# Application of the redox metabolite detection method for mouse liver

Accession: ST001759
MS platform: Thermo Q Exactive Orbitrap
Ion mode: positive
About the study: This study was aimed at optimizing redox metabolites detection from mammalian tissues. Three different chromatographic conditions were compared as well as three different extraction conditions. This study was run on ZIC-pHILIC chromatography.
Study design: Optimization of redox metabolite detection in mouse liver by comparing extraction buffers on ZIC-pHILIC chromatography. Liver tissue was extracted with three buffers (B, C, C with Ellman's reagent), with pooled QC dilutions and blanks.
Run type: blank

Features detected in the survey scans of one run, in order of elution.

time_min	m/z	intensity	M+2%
8.26	166.086	1.8e4	-
8.29	143.040	3.1e4	-
8.29	250.165	3.0e4	-
8.29	462.268	2.6e4	-
8.29	124.097	2.4e4	-
8.29	165.087	2.1e4	-
8.29	140.071	2.0e4	-
8.29	522.384	1.9e4	-
8.31	245.175	2.1e4	-
8.31	509.324	1.8e4	-
8.31	152.107	1.8e4	-
8.34	306.264	2.3e4	-
8.34	164.144	1.7e4	-
8.36	145.122	2.4e4	-
8.39	193.159	2.7e4	-
8.39	215.164	2.7e4	-
8.39	331.012	1.6e4	-
8.41	139.988	2.7e4	-
8.41	204.940	2.6e4	-
8.41	199.133	2.6e4	-
8.41	106.086	2.6e4	-
8.41	518.432	2.4e4	-
8.41	445.120	2.4e4	-
8.41	229.143	2.2e4	-
8.41	294.264	2.0e4	-
8.41	259.190	2.0e4	-
8.41	125.060	1.9e4	-
8.44	140.107	2.7e4	-
8.44	552.216	2.3e4	-
8.44	425.364	1.9e4	-
8.46	175.112	1.9e4	-
8.49	165.091	2.2e4	-
8.49	262.246	1.8e4	-
8.51	144.066	2.2e4	-
8.51	298.346	2.0e4	-
8.51	125.038	1.9e4	-
8.54	279.180	2.7e4	-
8.54	201.149	2.7e4	-
8.54	278.903	2.2e4	-
8.54	340.268	1.9e4	-
8.56	480.278	2.7e4	-
8.56	143.040	2.6e4	-
8.56	208.154	2.0e4	-
8.56	317.149	1.5e4	-
8.59	237.185	2.5e4	-
8.59	144.081	2.3e4	-
8.59	200.013	2.3e4	-
8.61	234.134	2.8e4	-
8.61	308.886	2.8e4	-
8.61	305.251	2.5e4	-
8.61	170.154	2.3e4	-
8.64	539.163	2.7e4	-
8.64	121.958	2.4e4	-
8.64	533.388	2.3e4	-
8.64	91.054	1.8e4	-
8.64	752.514	1.7e4	-
8.67	157.170	2.6e4	-
8.67	309.227	2.5e4	-
8.67	163.112	2.4e4	-
8.67	223.169	2.4e4	-
8.69	164.981	2.6e4	-
8.72	171.959	2.2e4	-
8.74	121.101	2.8e4	-
8.74	460.269	2.6e4	-
8.74	212.986	2.3e4	-
8.74	288.253	2.2e4	-
8.74	472.340	2.0e4	-
8.74	260.149	1.7e4	-
8.77	250.892	2.1e4	-
8.77	577.413	2.0e4	-
8.77	319.079	1.5e4	-
8.79	153.132	2.4e4	-
8.79	262.165	2.0e4	-
8.82	173.118	2.6e4	-
8.82	293.174	1.9e4	-
8.82	355.284	1.9e4	-
8.84	89.071	2.4e4	-
8.84	832.240	2.1e4	-
8.87	476.198	2.2e4	-
8.87	266.160	1.8e4	-
8.89	274.910	3.1e4	-
8.89	206.089	2.2e4	-
8.89	194.154	2.0e4	-
8.89	196.126	2.0e4	-
8.89	296.207	1.7e4	-
8.92	218.896	3.0e4	-
8.92	145.986	2.4e4	-
8.92	145.122	2.1e4	-
8.92	250.165	2.1e4	-
8.92	176.989	2.1e4	-
8.92	124.042	1.8e4	-
8.92	129.091	1.6e4	-
8.94	115.123	2.1e4	-
8.94	600.519	2.1e4	-
8.94	425.287	2.0e4	-
8.97	225.196	3.1e4	-
8.97	186.113	3.1e4	-
8.97	400.254	2.3e4	-
8.97	472.340	2.1e4	-
8.97	556.441	2.1e4	-
8.97	628.550	1.6e4	-
8.99	198.113	2.9e4	-
8.99	133.101	2.0e4	-
8.99	206.190	2.0e4	-
9.02	135.081	3.1e4	-
9.04	227.164	2.1e4	-
9.04	284.295	1.9e4	-
9.07	204.940	3.0e4	-
9.07	298.347	2.9e4	-
9.07	214.253	2.6e4	-
9.07	82.014	2.5e4	-
9.07	267.172	2.5e4	-
9.07	460.252	2.4e4	-
9.07	208.154	2.4e4	-
9.07	152.107	2.2e4	-
9.07	288.253	2.2e4	-
9.09	193.159	2.7e4	-
9.09	125.038	2.4e4	-
9.09	170.154	2.3e4	-
9.12	196.118	2.8e4	-
9.12	233.211	2.4e4	-
9.12	181.086	2.1e4	-
9.12	264.253	2.0e4	-
9.12	158.190	1.9e4	-
9.14	431.384	3.1e4	-
9.14	448.350	2.9e4	-
9.14	355.284	2.2e4	-
9.14	533.387	2.0e4	-
9.14	184.133	2.0e4	-
9.14	173.081	1.9e4	-
9.14	252.144	1.7e4	-
9.17	514.284	2.8e4	-
9.17	461.359	2.3e4	-
9.17	532.313	2.3e4	-
9.17	524.265	2.0e4	-
9.19	157.170	2.9e4	-
9.19	413.266	2.5e4	-
9.19	305.251	2.4e4	-
9.19	131.118	2.3e4	-
9.19	208.133	2.3e4	-
9.19	614.483	2.2e4	-
9.19	187.097	2.1e4	-
9.19	167.082	2.0e4	-
9.22	509.324	1.8e4	-
9.24	557.246	3.0e4	-
9.24	588.447	2.7e4	-
9.24	155.154	2.6e4	-
9.24	241.216	2.4e4	-
9.27	256.175	3.1e4	-
9.27	478.262	2.4e4	-
9.27	97.076	2.1e4	-
9.27	175.112	1.9e4	-
9.29	223.169	2.9e4	-
9.29	171.960	2.2e4	-
9.29	229.143	1.8e4	-
9.32	425.287	2.0e4	-
9.34	250.892	2.0e4	-
9.37	201.149	2.9e4	-
9.37	144.066	2.3e4	-
9.37	388.342	2.0e4	-
9.37	404.236	2.0e4	-
9.37	195.020	1.7e4	-
9.37	549.413	1.6e4	-
9.42	120.972	3.0e4	-
9.42	80.050	2.2e4	-
9.42	130.050	1.7e4	-
9.44	197.009	2.6e4	-
9.47	74.098	2.5e4	-
9.47	165.091	2.2e4	-
9.49	476.198	2.5e4	-
9.49	577.414	2.4e4	-
9.49	199.133	1.9e4	-
9.52	306.264	2.3e4	-
9.52	143.040	2.2e4	-
9.55	304.937	2.9e4	-
9.60	275.258	2.3e4	-
9.60	272.258	2.3e4	-
9.60	126.055	2.0e4	-
9.60	145.986	1.9e4	-
9.60	169.170	1.8e4	-
9.62	151.075	2.5e4	-
9.62	121.101	2.4e4	-
9.62	165.113	2.4e4	-
9.62	557.246	2.4e4	-
9.62	153.132	1.9e4	-
9.65	400.254	3.0e4	-
9.65	259.190	2.7e4	-
9.65	118.069	2.6e4	-
9.65	179.092	2.0e4	-
9.65	284.294	1.9e4	-
9.67	193.159	2.3e4	-
9.67	354.285	2.2e4	-
9.67	163.112	2.2e4	-
9.67	124.041	2.2e4	-
9.67	254.994	2.1e4	-
9.67	336.105	2.1e4	-
9.70	280.121	3.0e4	-
9.70	342.170	2.8e4	-
9.70	220.178	2.7e4	-
9.70	215.164	2.6e4	-
